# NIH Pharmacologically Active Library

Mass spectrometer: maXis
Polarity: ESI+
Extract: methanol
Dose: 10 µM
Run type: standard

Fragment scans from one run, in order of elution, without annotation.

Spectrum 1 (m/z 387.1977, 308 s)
63.985 ... 36; 132.098 ... 41; 149.023 ... 30; 157.836 ... 35; 175.014 ... 100; 175.187 ... 14; 204.904 ... 26; 212.248 ... 31; 227.044 ... 15; 236.143 ... 22; 249.088 ... 42; 253.033 ... 38; 266.157 ... 26; 280.833 ... 41; 294.186 ... 29; 310.036 ... 33; 311.812 ... 32; 323.231 ... 42; 324.066 ... 42; 324.223 ... 28; 331.132 ... 36; 332.185 ... 26; 342.873 ... 42; 354.917 ... 26; 364.900 ... 25; 375.095 ... 32; 381.160 ... 22; 385.325 ... 24

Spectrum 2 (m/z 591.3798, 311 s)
122.101 ... 35; 173.961 ... 30; 218.896 ... 42; 243.938 ... 13; 374.094 ... 26; 378.902 ... 27; 407.165 ... 5; 414.884 ... 60; 416.812 ... 28; 418.199 ... 30; 429.281 ... 43; 430.053 ... 34; 471.738 ... 44; 486.454 ... 42; 487.307 ... 48; 496.891 ... 46; 530.787 ... 29; 545.242 ... 20; 545.372 ... 34; 546.367 ... 40; 588.431 ... 53; 591.382 ... 100

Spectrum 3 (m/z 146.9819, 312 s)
103.957 ... 85; 104.052 ... 71; 120.936 ... 75; 133.962 ... 100

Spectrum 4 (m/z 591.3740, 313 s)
116.066 ... 32; 155.058 ... 21; 216.939 ... 25; 275.149 ... 30; 278.208 ... 18; 287.939 ... 20; 295.194 ... 23; 303.185 ... 33; 309.161 ... 8; 316.111 ... 18; 342.895 ... 34; 344.751 ... 42; 368.892 ... 34; 392.847 ... 23; 402.808 ... 15; 410.324 ... 19; 414.893 ... 21; 425.237 ... 17; 429.789 ... 22; 432.827 ... 32; 442.864 ... 19; 487.302 ... 30; 527.212 ... 21; 545.383 ... 34; 546.283 ... 22; 546.357 ... 65; 566.143 ... 18; 591.369 ... 100

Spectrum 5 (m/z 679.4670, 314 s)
278.211 ... 28; 292.159 ... 18; 294.002 ... 32; 328.848 ... 16; 341.198 ... 17; 342.813 ... 18; 345.035 ... 32; 371.730 ... 28; 374.171 ... 18; 379.161 ... 14; 384.892 ... 26; 407.703 ... 18; 424.909 ... 11; 448.801 ... 14; 456.219 ... 33; 461.232 ... 24; 479.752 ... 19; 481.178 ... 20; 503.023 ... 18; 510.758 ... 19; 525.467 ... 17; 536.036 ... 14; 547.721 ... 15; 561.751 ... 19; 572.877 ... 25; 659.926 ... 36; 677.438 ... 70; 679.460 ... 100

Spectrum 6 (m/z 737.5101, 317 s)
127.082 ... 82; 240.923 ... 66; 318.941 ... 68; 344.005 ... 77; 353.135 ... 91; 364.323 ... 59; 384.923 ... 100; 385.165 ... 86; 388.289 ... 57; 396.953 ... 95; 401.981 ... 98; 416.938 ... 82; 432.814 ... 66; 444.818 ... 59; 464.268 ... 84; 470.827 ... 91; 473.829 ... 64; 538.122 ... 36; 538.389 ... 75; 605.656 ... 41; 617.068 ... 27; 662.111 ... 100; 726.983 ... 50; 727.252 ... 77; 728.675 ... 32; 730.508 ... 77; 733.895 ... 27; 735.422 ... 25

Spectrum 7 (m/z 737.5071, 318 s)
95.052 ... 9; 100.073 ... 8; 209.073 ... 9; 281.922 ... 10; 332.033 ... 7; 336.231 ... 7; 338.842 ... 7; 366.782 ... 7; 384.830 ... 9; 403.052 ... 7; 459.128 ... 7; 464.569 ... 7; 467.129 ... 8; 471.981 ... 7; 487.794 ... 6; 496.280 ... 7; 497.731 ... 7; 506.669 ... 8; 513.826 ... 9; 568.922 ... 8; 569.202 ... 7; 579.778 ... 7; 599.900 ... 6; 624.323 ... 6; 680.231 ... 6; 701.886 ... 7; 720.687 ... 6; 737.504 ... 100

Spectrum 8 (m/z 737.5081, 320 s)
141.087 ... 5; 173.007 ... 5; 199.010 ... 5; 263.327 ... 5; 264.851 ... 4; 277.008 ... 5; 321.909 ... 5; 373.925 ... 5; 375.829 ... 5; 404.836 ... 5; 409.031 ... 5; 437.111 ... 5; 448.866 ... 5; 461.879 ... 4; 495.987 ... 4; 547.755 ... 4; 588.393 ... 5; 590.031 ... 4; 623.061 ... 7; 636.692 ... 5; 669.389 ... 5; 680.397 ... 5; 685.906 ... 5; 687.706 ... 5; 690.239 ... 4; 701.459 ... 4; 732.759 ... 5; 737.501 ... 100

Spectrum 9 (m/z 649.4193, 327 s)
169.048 ... 91; 220.923 ... 89; 245.127 ... 61; 278.892 ... 98; 294.016 ... 73; 305.153 ... 77; 335.221 ... 61; 337.111 ... 66; 338.117 ... 77; 355.120 ... 64; 359.242 ... 68; 372.836 ... 100; 387.767 ... 93; 418.781 ... 70; 419.935 ... 86; 436.849 ... 73; 437.169 ... 68; 438.189 ... 95; 455.832 ... 80; 479.900 ... 70; 487.319 ... 73; 535.484 ... 84; 545.357 ... 80; 575.114 ... 100; 603.391 ... 86; 603.454 ... 59; 604.412 ... 98; 606.567 ... 64

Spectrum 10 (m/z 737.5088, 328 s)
148.955 ... 22; 175.029 ... 11; 195.908 ... 23; 217.044 ... 20; 226.957 ... 19; 291.183 ... 21; 341.871 ... 22; 360.878 ... 30; 399.897 ... 17; 408.009 ... 25; 431.974 ... 15; 442.872 ... 17; 454.792 ... 24; 457.755 ... 15; 474.843 ... 8; 491.957 ... 19; 493.145 ... 24; 498.028 ... 18; 519.145 ... 19; 522.056 ... 18; 523.234 ... 13; 546.087 ... 11; 584.089 ... 16; 585.614 ... 19; 592.256 ... 20; 735.406 ... 20; 735.489 ... 46; 737.503 ... 100

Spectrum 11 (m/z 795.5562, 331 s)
265.963 ... 66; 273.181 ... 74; 273.221 ... 86; 340.096 ... 62; 350.876 ... 66; 352.929 ... 100; 403.123 ... 66; 404.151 ... 60; 428.820 ... 84; 452.893 ... 90; 464.822 ... 64; 487.109 ... 74; 515.899 ... 70; 530.884 ... 52; 543.746 ... 84; 586.776 ... 98; 588.923 ... 78; 589.208 ... 82; 652.757 ... 72; 653.729 ... 78; 655.995 ... 74; 669.424 ... 60; 671.078 ... 82; 686.432 ... 52; 709.191 ... 58; 725.026 ... 64; 733.793 ... 56; 793.468 ... 66

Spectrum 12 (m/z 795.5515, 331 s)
371.830 ... 11; 386.984 ... 13; 395.024 ... 10; 437.793 ... 8; 455.068 ... 16; 460.814 ... 13; 475.155 ... 10; 477.766 ... 13; 490.792 ... 16; 490.827 ... 10; 505.021 ... 15; 517.686 ... 11; 518.796 ... 5; 529.023 ... 17; 532.361 ... 10; 585.692 ... 14; 591.012 ... 9; 591.457 ... 10; 594.850 ... 15; 612.306 ... 13; 660.791 ... 16; 665.475 ... 19; 666.138 ... 13; 677.549 ... 11; 792.941 ... 14; 793.502 ... 8; 793.849 ... 16; 795.543 ... 100

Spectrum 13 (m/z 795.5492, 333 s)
134.998 ... 9; 139.919 ... 8; 189.011 ... 9; 200.109 ... 9; 205.115 ... 6; 309.150 ... 8; 323.980 ... 6; 324.256 ... 10; 340.107 ... 7; 356.881 ... 7; 370.756 ... 7; 402.029 ... 6; 422.848 ... 12; 437.153 ... 8; 440.175 ... 7; 450.452 ... 9; 462.978 ... 6; 470.495 ... 6; 484.109 ... 7; 527.464 ... 7; 555.866 ... 11; 558.140 ... 7; 616.796 ... 7; 620.817 ... 7; 652.773 ... 9; 680.682 ... 8; 702.191 ... 7; 795.541 ... 100

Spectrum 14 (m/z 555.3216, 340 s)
47.026 ... 11; 136.057 ... 14; 166.093 ... 16; 177.023 ... 43; 184.118 ... 19; 213.014 ... 13; 216.145 ... 12; 223.172 ... 11; 233.092 ... 35; 234.077 ... 12; 251.096 ... 11; 263.163 ... 11; 263.751 ... 14; 269.176 ... 14; 288.118 ... 14; 289.153 ... 100; 290.157 ... 19; 291.153 ... 14; 293.167 ... 13; 307.157 ... 11; 313.082 ... 12; 337.100 ... 13; 355.045 ... 16; 391.275 ... 12; 436.970 ... 11; 443.824 ... 12; 452.207 ... 13; 552.436 ... 13

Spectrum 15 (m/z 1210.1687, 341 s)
132.043 ... 20; 133.983 ... 16; 177.030 ... 37; 208.892 ... 14; 250.179 ... 18; 251.090 ... 29; 287.193 ... 16; 289.156 ... 100; 290.161 ... 42; 294.187 ... 13; 307.168 ... 21; 371.144 ... 16; 380.877 ... 16; 461.280 ... 17; 560.941 ... 18; 568.295 ... 21; 578.652 ... 21; 596.701 ... 16; 649.127 ... 12; 685.395 ... 13; 750.968 ... 17; 879.711 ... 16; 944.004 ... 16; 953.598 ... 12; 1022.544 ... 14; 1044.561 ... 13; 1050.430 ... 12; 1135.492 ... 21

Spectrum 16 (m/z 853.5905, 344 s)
163.922 ... 23; 336.169 ... 28; 385.865 ... 29; 390.288 ... 31; 400.239 ... 35; 410.119 ... 34; 412.892 ... 34; 475.147 ... 24; 481.978 ... 22; 485.204 ... 26; 504.699 ... 34; 520.775 ... 40; 560.757 ... 26; 577.484 ... 25; 606.685 ... 26; 625.825 ... 24; 625.980 ... 45; 654.034 ... 26; 673.969 ... 24; 709.690 ... 23; 743.943 ... 40; 753.091 ... 28; 794.023 ... 29; 808.004 ... 22; 808.214 ... 26; 810.003 ... 25; 839.455 ... 26; 853.601 ... 100

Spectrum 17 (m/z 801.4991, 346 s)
107.970 ... 27; 129.986 ... 20; 132.038 ... 15; 169.079 ... 16; 188.068 ... 26; 201.070 ... 19; 202.085 ... 24; 269.947 ... 20; 273.125 ... 8; 289.135 ... 15; 334.325 ... 18; 334.911 ... 9; 364.885 ... 11; 384.849 ... 17; 439.958 ... 19; 450.118 ... 14; 455.327 ... 14; 495.783 ... 17; 549.992 ... 11; 569.971 ... 18; 576.303 ... 21; 582.690 ... 16; 603.635 ... 11; 689.345 ... 11; 713.890 ... 20; 719.800 ... 11; 798.567 ... 15; 801.496 ... 100

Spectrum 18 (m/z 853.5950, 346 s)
134.998 ... 50; 145.956 ... 30; 200.244 ... 34; 251.125 ... 30; 265.953 ... 25; 332.951 ... 26; 339.931 ... 36; 366.217 ... 38; 371.197 ... 40; 399.185 ... 25; 409.897 ... 29; 428.284 ... 28; 455.833 ... 34; 459.768 ... 11; 472.773 ... 32; 528.973 ... 36; 547.209 ... 19; 643.575 ... 26; 645.850 ... 30; 659.727 ... 27; 665.901 ... 28; 808.014 ... 21; 853.586 ... 100

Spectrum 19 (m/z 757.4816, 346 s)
107.965 ... 69; 183.111 ... 45; 263.085 ... 48; 281.945 ... 42; 299.154 ... 48; 303.143 ... 71; 316.182 ... 54; 323.869 ... 45; 358.839 ... 66; 380.694 ... 65; 399.909 ... 43; 409.462 ... 43; 442.847 ... 72; 480.206 ... 42; 486.832 ... 46; 537.033 ... 45; 547.763 ... 62; 548.094 ... 49; 559.118 ... 58; 562.941 ... 58; 563.735 ... 45; 602.105 ... 100; 621.025 ... 69; 621.586 ... 55; 630.325 ... 55; 648.417 ... 63; 661.748 ... 51; 669.754 ... 60

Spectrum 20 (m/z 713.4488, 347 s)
155.060 ... 6; 184.112 ... 8; 208.242 ... 6; 220.909 ... 7; 226.251 ... 8; 243.124 ... 7; 247.073 ... 7; 271.143 ... 9; 287.142 ... 9; 288.153 ... 6; 308.378 ... 7; 315.185 ... 8; 341.040 ... 6; 357.883 ... 6; 384.978 ... 8; 393.302 ... 7; 435.203 ... 9; 437.215 ... 6; 447.256 ... 8; 448.916 ... 7; 475.837 ... 6; 524.812 ... 6; 543.775 ... 7; 571.798 ... 7; 641.351 ... 12; 702.899 ... 9; 711.330 ... 9; 713.444 ... 100

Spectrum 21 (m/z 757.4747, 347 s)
127.035 ... 14; 134.086 ... 16; 233.125 ... 9; 242.018 ... 12; 339.128 ... 9; 390.292 ... 13; 414.220 ... 11; 419.226 ... 25; 431.016 ... 11; 443.912 ... 13; 472.158 ... 11; 480.743 ... 11; 483.759 ... 12; 503.712 ... 9; 507.503 ... 11; 512.794 ... 12; 515.809 ... 14; 523.258 ... 10; 545.740 ... 9; 551.067 ... 13; 573.770 ... 10; 599.286 ... 12; 633.312 ... 16; 651.116 ... 13; 660.628 ... 10; 671.373 ... 11; 685.411 ... 11; 757.473 ... 100

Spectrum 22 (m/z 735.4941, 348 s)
131.075 ... 42; 136.011 ... 35; 147.079 ... 53; 218.778 ... 18; 243.938 ... 32; 256.158 ... 35; 277.216 ... 40; 289.156 ... 41; 301.123 ... 45; 308.164 ... 40; 371.155 ... 47; 392.312 ... 45; 413.253 ... 33; 424.971 ... 56; 433.921 ... 42; 439.224 ... 52; 442.831 ... 35; 469.433 ... 43; 540.734 ... 34; 557.252 ... 35; 567.797 ... 34; 572.759 ... 29; 582.830 ... 38; 619.385 ... 33; 648.199 ... 24; 669.425 ... 100; 673.277 ... 40; 699.194 ... 25

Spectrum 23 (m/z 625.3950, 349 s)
127.039 ... 8; 156.078 ... 11; 171.062 ... 11; 186.084 ... 11; 199.091 ... 8; 246.122 ... 8; 271.149 ... 7; 287.153 ... 11; 302.939 ... 8; 303.924 ... 7; 349.826 ... 7; 363.276 ... 8; 375.204 ... 9; 382.012 ... 7; 391.177 ... 8; 412.784 ... 11; 413.136 ... 10; 438.823 ... 7; 482.184 ... 7; 505.076 ... 11; 505.228 ... 9; 513.254 ... 7; 540.211 ... 9; 574.800 ... 9; 576.089 ... 10; 622.399 ... 8; 623.861 ... 7; 625.396 ... 100

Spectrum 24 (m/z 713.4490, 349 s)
136.092 ... 17; 184.107 ... 16; 188.992 ... 13; 229.089 ... 16; 237.135 ... 14; 246.107 ... 13; 269.209 ... 14; 273.040 ... 16; 273.142 ... 20; 288.926 ... 14; 354.895 ... 15; 357.156 ... 15; 372.914 ... 23; 408.887 ... 15; 429.872 ... 11; 463.253 ... 11; 465.169 ... 13; 497.762 ... 13; 499.464 ... 10; 501.129 ... 11; 504.830 ... 16; 548.733 ... 15; 564.137 ... 12; 577.203 ... 11; 580.708 ... 13; 686.115 ... 11; 711.457 ... 9; 713.441 ... 100

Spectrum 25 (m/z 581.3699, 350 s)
97.989 ... 5; 102.908 ... 8; 133.003 ... 6; 155.059 ... 6; 156.078 ... 4; 171.062 ... 5; 174.050 ... 5; 184.115 ... 6; 186.087 ... 5; 199.087 ... 6; 201.073 ... 5; 216.113 ... 6; 243.115 ... 5; 243.929 ... 5; 246.119 ... 5; 249.990 ... 5; 305.048 ... 6; 314.213 ... 5; 335.027 ... 5; 340.180 ... 6; 347.173 ... 5; 388.222 ... 5; 411.183 ... 8; 440.191 ... 6; 469.234 ... 6; 545.274 ... 5; 565.167 ... 5; 581.364 ... 100

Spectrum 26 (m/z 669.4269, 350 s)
124.850 ... 20; 158.958 ... 16; 244.069 ... 30; 244.118 ... 22; 264.935 ... 28; 271.145 ... 15; 274.077 ... 16; 291.180 ... 18; 312.832 ... 16; 329.090 ... 20; 329.235 ... 16; 412.839 ... 16; 419.229 ... 22; 426.654 ... 24; 439.085 ... 24; 465.096 ... 18; 472.006 ... 30; 482.467 ... 17; 527.486 ... 21; 540.692 ... 19; 552.777 ... 28; 558.285 ... 17; 575.033 ... 18; 597.314 ... 17; 599.178 ... 23; 601.343 ... 19; 610.377 ... 30; 669.419 ... 100

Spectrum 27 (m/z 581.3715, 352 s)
111.039 ... 12; 127.037 ... 12; 155.068 ... 11; 156.073 ... 11; 214.892 ... 14; 232.092 ... 13; 243.130 ... 12; 251.232 ... 11; 266.277 ... 11; 287.152 ... 13; 308.870 ... 15; 345.997 ... 11; 352.764 ... 11; 354.977 ... 13; 358.160 ... 12; 379.181 ... 11; 418.842 ... 11; 434.182 ... 11; 454.227 ... 13; 457.985 ... 13; 469.231 ... 12; 509.265 ... 13; 522.920 ... 15; 524.286 ... 13; 528.794 ... 11; 539.295 ... 14; 554.622 ... 14; 581.370 ... 100

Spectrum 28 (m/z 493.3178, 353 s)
75.970 ... 14; 127.035 ... 15; 171.061 ... 14; 171.098 ... 14; 183.004 ... 13; 183.098 ... 15; 186.089 ... 14; 194.021 ... 13; 199.085 ... 12; 203.070 ... 14; 215.026 ... 13; 220.956 ... 15; 233.836 ... 13; 253.835 ... 12; 263.253 ... 14; 285.865 ... 14; 302.900 ... 13; 341.227 ... 13; 344.204 ... 15; 356.904 ... 12; 365.145 ... 18; 378.038 ... 18; 384.173 ... 12; 414.840 ... 12; 423.159 ... 12; 429.153 ... 14; 491.310 ... 16; 493.313 ... 100

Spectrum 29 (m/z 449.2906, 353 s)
101.955 ... 9; 111.042 ... 7; 114.018 ... 11; 129.057 ... 10; 130.888 ... 8; 135.989 ... 10; 177.088 ... 9; 215.084 ... 10; 226.167 ... 7; 230.053 ... 8; 243.115 ... 12; 244.131 ... 7; 273.010 ... 9; 284.151 ... 9; 337.151 ... 9; 347.202 ... 8; 350.283 ... 7; 365.151 ... 11; 368.330 ... 14; 370.898 ... 10; 383.144 ... 7; 387.148 ... 9; 390.205 ... 7; 406.832 ... 10; 419.164 ... 9; 437.179 ... 10; 437.210 ... 9; 449.288 ... 100

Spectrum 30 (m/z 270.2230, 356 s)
110.903 ... 22; 130.069 ... 26; 144.077 ... 26; 153.074 ... 27; 156.081 ... 44; 156.977 ... 22; 161.134 ... 25; 164.060 ... 27; 170.096 ... 25; 171.102 ... 92; 172.111 ... 50; 173.127 ... 19; 175.917 ... 14; 184.112 ... 32; 185.127 ... 28; 196.923 ... 20; 198.129 ... 27; 200.143 ... 19; 215.926 ... 23; 223.109 ... 28; 225.135 ... 32; 226.101 ... 25; 231.859 ... 21; 244.168 ... 21; 253.020 ... 20; 254.101 ... 22; 254.187 ... 17; 270.220 ... 100
